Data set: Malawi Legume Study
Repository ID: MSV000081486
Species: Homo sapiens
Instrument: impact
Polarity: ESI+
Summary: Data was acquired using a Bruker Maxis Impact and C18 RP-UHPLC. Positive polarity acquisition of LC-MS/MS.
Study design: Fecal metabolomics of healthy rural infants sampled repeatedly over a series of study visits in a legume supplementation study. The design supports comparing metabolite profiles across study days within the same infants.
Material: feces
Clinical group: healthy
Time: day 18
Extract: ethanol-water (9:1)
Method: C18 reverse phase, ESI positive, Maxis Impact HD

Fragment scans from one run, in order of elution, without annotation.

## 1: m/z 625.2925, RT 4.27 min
# mz | RelativeIntensity
622.029 | 100
623.032 | 24
623.306 | 12
540.005 | 6
245.939 | 5
246.926 | 3
477.994 | 3
413.974 | 3
558.017 | 3
455.986 | 3
393.970 | 3

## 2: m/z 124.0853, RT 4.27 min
# mz | RelativeIntensity
124.086 | 100
83.062 | 5
84.958 | 5

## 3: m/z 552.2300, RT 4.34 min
# mz | RelativeIntensity
529.213 | 100
413.238 | 38
511.206 | 26
431.251 | 24
493.198 | 19
530.222 | 15
395.227 | 14
414.239 | 12
531.213 | 11
432.258 | 10
541.213 | 8
375.080 | 7
175.152 | 7
324.143 | 6
337.156 | 6
335.054 | 6
357.288 | 6
512.212 | 6
307.910 | 6
443.086 | 6
529.257 | 5
303.130 | 5
349.061 | 5
191.183 | 5
498.117 | 5
193.108 | 5
347.032 | 5
283.113 | 4

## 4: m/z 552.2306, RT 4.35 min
# mz | RelativeIntensity
529.216 | 100
530.218 | 33
431.248 | 25
413.238 | 24
511.211 | 24
493.196 | 20
395.230 | 17
414.239 | 7
319.161 | 7
175.151 | 7
512.218 | 6
269.108 | 6
449.261 | 5
531.206 | 5
163.148 | 5
224.118 | 5
432.256 | 5
413.200 | 5
414.208 | 5
455.153 | 5
547.221 | 5
396.241 | 4
343.161 | 4
317.041 | 4
433.308 | 4
494.196 | 4
239.123 | 4
429.115 | 4

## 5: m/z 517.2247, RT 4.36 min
# mz | RelativeIntensity
142.938 | 100
517.220 | 43
419.280 | 10
424.243 | 10
140.072 | 9
515.325 | 7
162.112 | 7
179.088 | 7
215.009 | 7
144.935 | 7
450.208 | 7
506.263 | 6
143.945 | 6
275.125 | 6
302.164 | 6
478.120 | 6
515.199 | 6
205.057 | 5
166.064 | 5
340.275 | 5
341.291 | 5
197.117 | 5
361.066 | 5
426.209 | 5
170.045 | 5
185.131 | 5
401.936 | 4
281.116 | 4

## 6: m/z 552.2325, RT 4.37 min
# mz | RelativeIntensity
529.216 | 100
413.237 | 51
431.249 | 36
511.202 | 35
530.219 | 32
493.197 | 24
414.238 | 21
395.231 | 16
449.261 | 11
512.197 | 11
494.199 | 9
531.201 | 8
495.198 | 8
396.229 | 7
411.111 | 7
487.481 | 7
303.124 | 7
400.130 | 7
397.254 | 6
201.166 | 6
210.081 | 6
145.018 | 5
255.087 | 5
432.257 | 5
493.144 | 5
166.085 | 5
319.148 | 5
449.674 | 5

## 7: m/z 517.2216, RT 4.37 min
# mz | RelativeIntensity
142.939 | 100
357.133 | 11
411.709 | 9
461.290 | 9
515.034 | 8
144.928 | 7
405.800 | 7
121.107 | 7
160.950 | 7
189.128 | 7
436.107 | 7
454.104 | 7
266.142 | 7
140.071 | 6
330.796 | 6
451.936 | 6
143.942 | 6
218.944 | 6
330.206 | 6
447.305 | 6
452.093 | 6
514.235 | 6
397.195 | 6
402.138 | 6
442.754 | 6
293.020 | 5
378.114 | 5
448.710 | 5

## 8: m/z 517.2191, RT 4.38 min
# mz | RelativeIntensity
142.939 | 100
517.220 | 75
162.110 | 13
358.280 | 10
411.128 | 9
448.187 | 7
300.928 | 7
499.123 | 7
357.281 | 7
221.039 | 6
162.951 | 6
195.958 | 6
239.093 | 6
256.218 | 6
140.069 | 6
399.065 | 6
196.018 | 6
341.195 | 6
369.215 | 6
373.937 | 6
470.181 | 6
155.085 | 5
159.115 | 5
373.283 | 5
416.914 | 5
470.314 | 5
496.347 | 5
205.109 | 5

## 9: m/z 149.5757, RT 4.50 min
# mz | RelativeIntensity
105.034 | 100
126.000 | 82
87.042 | 80
90.969 | 62
132.038 | 56
113.961 | 46

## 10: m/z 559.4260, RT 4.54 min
# mz | RelativeIntensity
541.409 | 100
117.091 | 88
234.176 | 43
433.684 | 41
303.183 | 39
175.135 | 35
349.259 | 34
389.223 | 33
303.120 | 31
148.066 | 28
176.137 | 28
385.263 | 27
557.378 | 27
115.073 | 26
134.101 | 26
162.109 | 26
309.227 | 26
384.993 | 26
519.918 | 26
544.407 | 26
233.178 | 24
299.113 | 24
314.024 | 24
331.222 | 24
337.926 | 24
461.319 | 24
180.104 | 23
198.022 | 23

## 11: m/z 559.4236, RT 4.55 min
# mz | RelativeIntensity
541.392 | 100
542.389 | 46
175.135 | 39
233.173 | 28
117.092 | 26
291.224 | 25
433.503 | 25
337.117 | 21
192.092 | 19
192.996 | 18
512.104 | 18
424.417 | 17
471.991 | 17
376.007 | 16
430.136 | 16
432.433 | 16
367.269 | 15
530.998 | 15
351.146 | 15
398.953 | 15
233.069 | 14
239.117 | 14
257.165 | 14
302.147 | 14
448.039 | 14
508.257 | 14
176.139 | 13
301.893 | 13

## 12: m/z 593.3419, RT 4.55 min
# mz | RelativeIntensity
343.167 | 100
591.319 | 52
344.170 | 30
303.173 | 14
180.103 | 13
467.241 | 7
468.251 | 6
164.072 | 6
593.337 | 6
345.175 | 6
466.232 | 6
591.261 | 6
301.158 | 5
285.162 | 4
181.108 | 3
304.173 | 3
343.112 | 3

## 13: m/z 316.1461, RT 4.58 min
# mz | RelativeIntensity
180.104 | 100
149.060 | 44
303.170 | 34
181.107 | 27
240.053 | 25
196.063 | 12
222.045 | 10
138.093 | 9
204.036 | 8
124.076 | 8
258.069 | 8
304.174 | 7
201.072 | 6
120.083 | 6
121.090 | 6
214.075 | 5
105.033 | 5
241.060 | 5
166.085 | 5
316.148 | 5
228.056 | 4
165.090 | 4
178.056 | 4
274.916 | 3
291.186 | 3
190.025 | 3
299.084 | 3
145.161 | 3

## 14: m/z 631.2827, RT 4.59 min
# mz | RelativeIntensity
631.281 | 100
303.172 | 13
365.140 | 5
180.102 | 4
347.128 | 3
508.210 | 3
327.173 | 3
304.174 | 2
299.142 | 2
506.203 | 2
629.272 | 2
452.189 | 2
329.121 | 1
624.291 | 1
331.167 | 1
377.142 | 1
509.215 | 1
401.141 | 1
400.133 | 1
345.141 | 1
524.209 | 1
341.127 | 1
166.086 | 1
240.053 | 1
510.211 | 1
399.118 | 1
204.035 | 1
366.146 | 1

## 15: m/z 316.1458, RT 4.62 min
# mz | RelativeIntensity
180.104 | 100
303.170 | 42
149.061 | 42
240.056 | 35
124.075 | 21
222.045 | 21
204.034 | 19
196.066 | 15
120.079 | 14
258.067 | 12
138.089 | 12
304.178 | 10
181.107 | 10
242.072 | 10
134.096 | 10
178.054 | 8
210.046 | 7
166.089 | 6
96.082 | 6
205.037 | 6
152.110 | 5
316.147 | 5
271.050 | 5
125.078 | 5
206.049 | 5
288.151 | 5
133.072 | 5
240.122 | 5

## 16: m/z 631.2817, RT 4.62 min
# mz | RelativeIntensity
631.277 | 100
365.138 | 43
347.128 | 43
400.132 | 26
180.103 | 24
401.145 | 23
303.173 | 20
329.116 | 17
359.123 | 13
508.209 | 11
345.146 | 10
382.118 | 9
255.117 | 9
366.146 | 9
240.052 | 8
325.159 | 8
555.250 | 7
506.185 | 7
334.130 | 6
379.163 | 6
629.265 | 6
285.120 | 6
377.145 | 6
356.136 | 6
480.214 | 6
272.085 | 6
555.183 | 6
611.031 | 6

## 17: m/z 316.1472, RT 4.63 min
# mz | RelativeIntensity
180.103 | 100
149.061 | 37
303.172 | 29
240.059 | 22
124.076 | 11
316.146 | 10
222.047 | 10
178.055 | 8
181.105 | 7
196.066 | 6
258.064 | 5
242.069 | 4
304.172 | 4
259.174 | 3
166.085 | 3

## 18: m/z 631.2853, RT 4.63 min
# mz | RelativeIntensity
347.133 | 100
365.139 | 77
303.169 | 39
240.056 | 37
366.142 | 31
359.129 | 29
401.139 | 26
254.071 | 25
348.145 | 25
299.141 | 24
506.189 | 23
180.101 | 23
508.207 | 21
400.147 | 21
329.110 | 18
367.158 | 18
345.149 | 18
236.061 | 17
314.177 | 17
272.082 | 15
345.112 | 14
242.070 | 14
361.130 | 13
330.126 | 12
476.117 | 12
222.029 | 12
204.032 | 12
241.045 | 12

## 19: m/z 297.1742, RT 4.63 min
# mz | RelativeIntensity
166.088 | 100
180.103 | 81
235.133 | 46
131.074 | 44
154.075 | 41
126.090 | 30
125.080 | 23
124.079 | 23
136.073 | 13
271.146 | 13
164.074 | 13
120.082 | 10
168.102 | 9
225.143 | 8
181.120 | 7
181.106 | 6
165.075 | 6
292.177 | 6
295.148 | 6
132.085 | 6
267.167 | 5
279.236 | 5
283.141 | 5
145.073 | 5
206.089 | 5
166.055 | 5
121.087 | 5
168.034 | 5

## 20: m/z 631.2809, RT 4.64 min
# mz | RelativeIntensity
631.279 | 100
347.130 | 36
365.143 | 30
303.177 | 15
329.118 | 11
400.135 | 10
181.106 | 10
180.103 | 9
218.056 | 8
236.060 | 8
366.140 | 8
401.138 | 8
327.176 | 7
506.195 | 6
204.034 | 6
240.049 | 6
254.072 | 6
359.126 | 6
401.102 | 5
453.200 | 5
562.160 | 5
124.076 | 5
271.147 | 4
452.193 | 4
223.048 | 4
331.173 | 4
337.112 | 4
327.135 | 4

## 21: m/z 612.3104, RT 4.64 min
# mz | RelativeIntensity
313.154 | 100
202.085 | 47
325.153 | 42
180.104 | 38
303.172 | 36
490.236 | 18
365.140 | 12
314.159 | 11
347.131 | 10
146.058 | 8
326.155 | 8
367.166 | 8
593.334 | 7
181.107 | 6
468.244 | 6
281.165 | 5
190.085 | 5
401.139 | 5
508.211 | 5
304.174 | 5
366.149 | 5
329.122 | 5
343.168 | 4
147.068 | 4
491.227 | 4
594.341 | 4
124.076 | 4
188.070 | 4

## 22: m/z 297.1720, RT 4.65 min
# mz | RelativeIntensity
166.088 | 100
180.103 | 58
154.076 | 49
126.092 | 45
125.084 | 33
131.074 | 30
235.131 | 25
124.077 | 16
167.092 | 15
172.088 | 12
181.105 | 10
120.080 | 9
291.173 | 8
138.091 | 8
179.096 | 8
225.141 | 7
285.165 | 6
132.083 | 6
136.075 | 6
165.075 | 5
163.080 | 4
224.134 | 4
110.062 | 4
283.143 | 4
220.122 | 3
271.143 | 3
164.067 | 3
197.103 | 3

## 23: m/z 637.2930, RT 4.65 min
# mz | RelativeIntensity
637.300 | 100
335.135 | 81
387.133 | 54
224.065 | 29
635.288 | 29
431.202 | 21
347.139 | 20
328.146 | 17
303.169 | 17
313.156 | 17
256.977 | 15
336.135 | 15
635.190 | 14
365.144 | 14
469.253 | 14
634.269 | 14
429.167 | 13
512.211 | 12
468.221 | 12
337.138 | 11
301.152 | 11
369.133 | 11
399.056 | 11
576.716 | 11
544.203 | 11
617.257 | 11
212.067 | 10
88.023 | 10

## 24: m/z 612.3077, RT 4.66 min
# mz | RelativeIntensity
313.153 | 100
303.171 | 57
325.153 | 57
202.085 | 56
180.104 | 53
490.232 | 17
365.139 | 16
314.158 | 12
593.337 | 12
304.175 | 11
347.128 | 10
146.058 | 8
343.162 | 8
203.088 | 8
594.341 | 7
326.163 | 7
367.163 | 6
468.251 | 6
281.164 | 6
190.083 | 6
400.128 | 5
188.068 | 5
348.134 | 5
181.106 | 5
508.221 | 4
124.077 | 4
164.069 | 4
344.172 | 3

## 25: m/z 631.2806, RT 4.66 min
# mz | RelativeIntensity
631.284 | 100
365.139 | 53
347.131 | 33
180.102 | 24
400.129 | 18
303.170 | 17
299.141 | 16
240.053 | 16
359.128 | 15
329.125 | 13
222.045 | 12
327.180 | 10
506.191 | 10
348.134 | 10
377.139 | 10
508.213 | 10
401.133 | 8
331.171 | 7
304.182 | 7
254.072 | 7
453.184 | 7
300.149 | 6
399.115 | 6
330.124 | 6
301.134 | 6
341.123 | 5
345.141 | 5
204.038 | 5

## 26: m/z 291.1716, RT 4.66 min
# mz | RelativeIntensity
166.085 | 100
167.087 | 45
242.252 | 43
227.107 | 22
121.097 | 18
250.102 | 17
177.005 | 15
226.045 | 15
166.066 | 14
147.088 | 12
109.066 | 11
171.036 | 11
289.126 | 11

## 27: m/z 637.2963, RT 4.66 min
# mz | RelativeIntensity
637.289 | 100
224.065 | 69
335.135 | 60
387.128 | 25
211.059 | 20
303.171 | 17
347.134 | 15
634.288 | 15
301.154 | 14
336.140 | 13
180.105 | 13
603.274 | 11
242.072 | 11
281.130 | 10
313.153 | 10
125.074 | 9
635.371 | 9
124.073 | 8
403.849 | 8
183.096 | 8
464.216 | 7
367.124 | 7
86.096 | 7
162.095 | 7
195.092 | 7
388.110 | 7
117.061 | 7
342.141 | 7

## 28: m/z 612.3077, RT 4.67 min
# mz | RelativeIntensity
313.153 | 100
303.170 | 51
202.085 | 50
325.155 | 47
180.103 | 31
365.137 | 14
593.335 | 13
347.128 | 11
468.248 | 10
304.174 | 9
190.084 | 8
146.060 | 7
314.153 | 7
490.233 | 7
181.103 | 6
326.158 | 5
367.165 | 5
188.067 | 4
366.155 | 4
343.165 | 4
469.255 | 3
242.071 | 3
594.337 | 3

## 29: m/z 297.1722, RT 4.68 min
# mz | RelativeIntensity
180.104 | 100
154.078 | 82
166.087 | 79
131.074 | 72
126.092 | 38
124.073 | 34
235.132 | 30
125.084 | 27
271.147 | 19
211.128 | 15
179.094 | 14
181.108 | 14
120.084 | 12
285.162 | 9
163.081 | 9
110.061 | 8
164.076 | 8
140.078 | 7
180.076 | 7
167.092 | 7
168.103 | 7
132.076 | 6
136.078 | 6
291.170 | 6
205.083 | 6
210.113 | 5
148.072 | 5
233.105 | 5

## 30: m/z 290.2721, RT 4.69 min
# mz | RelativeIntensity
290.272 | 100
242.248 | 48
214.987 | 12
258.045 | 9
151.083 | 8
208.953 | 8
190.100 | 8
250.088 | 8
150.107 | 7
234.000 | 7
159.067 | 7
167.087 | 7
207.024 | 7
174.977 | 7
217.967 | 7
260.022 | 7
204.917 | 6
193.110 | 5
225.085 | 5
165.122 | 5
166.093 | 5
189.130 | 5
190.956 | 5

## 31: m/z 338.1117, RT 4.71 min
# mz | RelativeIntensity
180.103 | 100
303.169 | 56
316.147 | 54
338.109 | 32
124.075 | 16
240.061 | 15
181.106 | 14
222.045 | 12
304.181 | 9
125.082 | 7
225.065 | 7
259.181 | 7
196.069 | 6
181.063 | 6
223.050 | 6
258.067 | 6
317.146 | 6
276.797 | 5
156.993 | 5
204.037 | 5
224.056 | 5
188.036 | 5
318.662 | 5
192.047 | 5
260.068 | 5
316.109 | 5
135.100 | 5
326.136 | 4

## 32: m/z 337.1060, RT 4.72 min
# mz | RelativeIntensity
337.106 | 100
316.147 | 20
303.173 | 17
180.103 | 13
304.179 | 4
317.148 | 3
181.109 | 2
240.053 | 2
324.147 | 1
316.104 | 1
166.090 | 1
258.065 | 1
124.077 | 1
134.098 | 1
222.046 | 1
318.149 | 1
315.135 | 1
318.115 | 1
259.182 | 1
292.961 | 1
325.146 | 1
335.221 | 1

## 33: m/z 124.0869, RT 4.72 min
# mz | RelativeIntensity
124.089 | 100
84.959 | 7
95.087 | 7
82.062 | 7
107.059 | 4

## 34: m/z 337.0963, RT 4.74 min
# mz | RelativeIntensity
180.104 | 100
316.145 | 45
303.167 | 32
240.054 | 29
329.121 | 19
124.077 | 17
222.046 | 14
304.176 | 14
259.187 | 10
331.073 | 10
205.059 | 8
318.142 | 8
179.094 | 8
242.069 | 8
243.015 | 8
325.153 | 7
141.058 | 7
148.075 | 7
223.052 | 7
280.162 | 7
303.124 | 7
335.198 | 7
138.093 | 6
214.082 | 6
262.965 | 6
312.144 | 6
126.088 | 6
242.047 | 6

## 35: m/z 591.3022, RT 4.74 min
# mz | RelativeIntensity
303.171 | 100
180.103 | 97
343.167 | 53
468.249 | 20
344.174 | 19
304.175 | 16
124.076 | 11
181.107 | 7
164.072 | 6
469.252 | 4
211.126 | 3

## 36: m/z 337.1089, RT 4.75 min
# mz | RelativeIntensity
337.104 | 100
180.104 | 22
324.141 | 8
303.170 | 8
316.150 | 8
242.070 | 3
240.052 | 3
315.142 | 3
124.078 | 3
162.895 | 3
222.046 | 3
204.030 | 3
166.091 | 2
136.075 | 2
304.179 | 2
95.085 | 2
270.066 | 2
318.156 | 2
196.063 | 2
214.073 | 2
244.952 | 2
237.027 | 2
110.053 | 2
189.797 | 2
152.037 | 2
280.186 | 2
136.010 | 2
335.152 | 2

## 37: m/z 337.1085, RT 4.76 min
# mz | RelativeIntensity
337.107 | 100
180.104 | 18
316.148 | 14
303.173 | 10
335.191 | 3
304.184 | 3
125.078 | 3
240.056 | 2
133.101 | 2
258.064 | 2
249.172 | 2
77.025 | 2
251.105 | 2
121.099 | 2
222.045 | 2
270.138 | 2
306.112 | 2
302.102 | 2
260.075 | 2
325.130 | 2
322.002 | 2
335.220 | 1
181.109 | 1
249.112 | 1
324.140 | 1
204.032 | 1
317.153 | 1
173.095 | 1

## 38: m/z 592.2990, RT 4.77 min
# mz | RelativeIntensity
180.103 | 100
303.172 | 99
343.167 | 64
468.250 | 26
344.171 | 22
304.174 | 17
181.106 | 12
124.076 | 9
164.071 | 8
469.255 | 5
466.232 | 3
283.146 | 3
305.177 | 3

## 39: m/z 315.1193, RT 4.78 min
# mz | RelativeIntensity
149.060 | 100
180.103 | 29
240.053 | 12
258.062 | 9
303.197 | 7
169.047 | 6
186.044 | 6
173.100 | 6
176.936 | 6
196.065 | 6
180.065 | 5
238.199 | 5
166.087 | 5
200.928 | 5
224.101 | 5
313.223 | 5
124.077 | 5
256.264 | 5
161.998 | 5
178.054 | 5
158.018 | 4
246.020 | 4
97.991 | 4
161.093 | 4
191.137 | 4
278.008 | 4
205.018 | 4
252.175 | 4

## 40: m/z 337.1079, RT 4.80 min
# mz | RelativeIntensity
337.109 | 100
180.102 | 17
181.105 | 9
316.149 | 9
318.154 | 5
303.171 | 4
227.129 | 3
124.073 | 3
331.219 | 3
240.056 | 3
302.122 | 3
158.965 | 3
244.039 | 3
212.065 | 2
116.987 | 2
207.054 | 2
259.178 | 2
296.140 | 2
123.024 | 2
204.022 | 2
232.850 | 2
329.059 | 2
222.050 | 2
304.151 | 2
304.179 | 2
180.010 | 2
253.025 | 2
312.909 | 2

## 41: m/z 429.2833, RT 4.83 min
# mz | RelativeIntensity
429.284 | 100
413.301 | 19
266.007 | 12
144.999 | 11
413.269 | 10
420.144 | 10
291.200 | 9
135.117 | 9
215.181 | 9
386.013 | 9
427.322 | 9
387.016 | 8
109.065 | 8
227.128 | 8
268.165 | 8
306.132 | 8
304.098 | 7
361.948 | 7
135.084 | 7
156.011 | 7
301.159 | 7
357.030 | 7
175.142 | 7
186.952 | 7
399.325 | 7
170.111 | 7
264.978 | 7
265.098 | 7

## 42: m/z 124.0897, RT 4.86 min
# mz | RelativeIntensity
124.087 | 100
124.038 | 12
123.093 | 10

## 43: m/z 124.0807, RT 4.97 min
# mz | RelativeIntensity
84.043 | 100

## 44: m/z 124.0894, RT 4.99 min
# mz | RelativeIntensity
124.088 | 100
83.061 | 13
84.963 | 4

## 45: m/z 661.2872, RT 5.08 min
# mz | RelativeIntensity
661.286 | 100
299.140 | 45
300.138 | 9
271.147 | 8
239.119 | 5
455.179 | 5
227.116 | 5
271.110 | 5
313.122 | 5
257.132 | 4
225.101 | 4
427.195 | 4
199.130 | 4
283.114 | 4
345.146 | 4
255.118 | 4
212.105 | 4
294.133 | 4
327.130 | 4
272.145 | 4
309.119 | 3
411.191 | 3
515.227 | 3
207.109 | 3
213.080 | 3
247.165 | 3
361.149 | 3
205.097 | 3

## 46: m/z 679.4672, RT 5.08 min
# mz | RelativeIntensity
420.686 | 100
315.110 | 98
598.984 | 90
326.117 | 81
581.159 | 79
549.505 | 71
435.750 | 69
253.022 | 67
603.126 | 67
622.594 | 67
677.265 | 67
225.106 | 64
646.058 | 64
171.065 | 62
303.187 | 60
365.140 | 60
592.951 | 60
632.955 | 60
540.790 | 57
122.095 | 55
215.116 | 55
370.778 | 55
387.188 | 55
191.109 | 52
353.152 | 52
536.967 | 52
580.443 | 52
125.005 | 50

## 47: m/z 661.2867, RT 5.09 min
# mz | RelativeIntensity
661.288 | 100
299.141 | 43
300.148 | 9
255.115 | 9
211.122 | 8
457.200 | 8
327.136 | 6
301.120 | 6
225.113 | 6
299.100 | 5
458.200 | 5
284.116 | 5
253.135 | 5
281.132 | 5
327.168 | 5
468.114 | 4
455.183 | 4
283.102 | 4
241.133 | 4
271.150 | 4
639.248 | 4
318.142 | 4
101.893 | 4
271.112 | 3
531.823 | 3
190.095 | 3
317.146 | 3
328.182 | 3

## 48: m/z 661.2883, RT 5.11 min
# mz | RelativeIntensity
661.279 | 100
299.137 | 85
117.089 | 30
300.141 | 23
175.130 | 15
301.121 | 15
227.117 | 13
225.099 | 13
182.920 | 12
659.521 | 12
176.010 | 10
403.906 | 10
284.138 | 10
271.101 | 10
313.117 | 10
411.168 | 10
226.115 | 9
272.134 | 9
273.121 | 9
474.997 | 9
281.123 | 9
373.178 | 9
555.297 | 9
311.040 | 8
384.168 | 8
446.435 | 8
575.292 | 8
219.120 | 8

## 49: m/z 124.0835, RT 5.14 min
# mz | RelativeIntensity
107.050 | 100
83.061 | 89
84.045 | 89
102.971 | 89

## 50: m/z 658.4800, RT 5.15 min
# mz | RelativeIntensity
175.135 | 100
117.094 | 94
327.177 | 58
233.183 | 40
291.213 | 26
299.148 | 24
226.105 | 17
328.170 | 17
251.186 | 17
157.123 | 14
531.753 | 14
100.953 | 13
332.176 | 13
465.338 | 13
501.230 | 13
355.169 | 12
556.009 | 12
315.144 | 12
446.174 | 12
658.483 | 12
176.141 | 11
177.120 | 11
291.247 | 11
396.163 | 11
534.806 | 11
407.297 | 10
268.086 | 9
326.670 | 9

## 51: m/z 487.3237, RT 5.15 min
# mz | RelativeIntensity
487.326 | 100
162.112 | 13
167.141 | 10
145.054 | 9
299.275 | 9
161.018 | 8
435.525 | 8
485.216 | 8
342.190 | 8
285.757 | 8
337.005 | 8
211.155 | 7
294.023 | 7
369.881 | 7
419.124 | 6
330.968 | 6
320.009 | 6
485.322 | 6
307.090 | 6
338.092 | 6
351.190 | 6
360.041 | 6
390.146 | 6
101.022 | 5
389.929 | 5
229.043 | 5
485.266 | 5
289.150 | 5
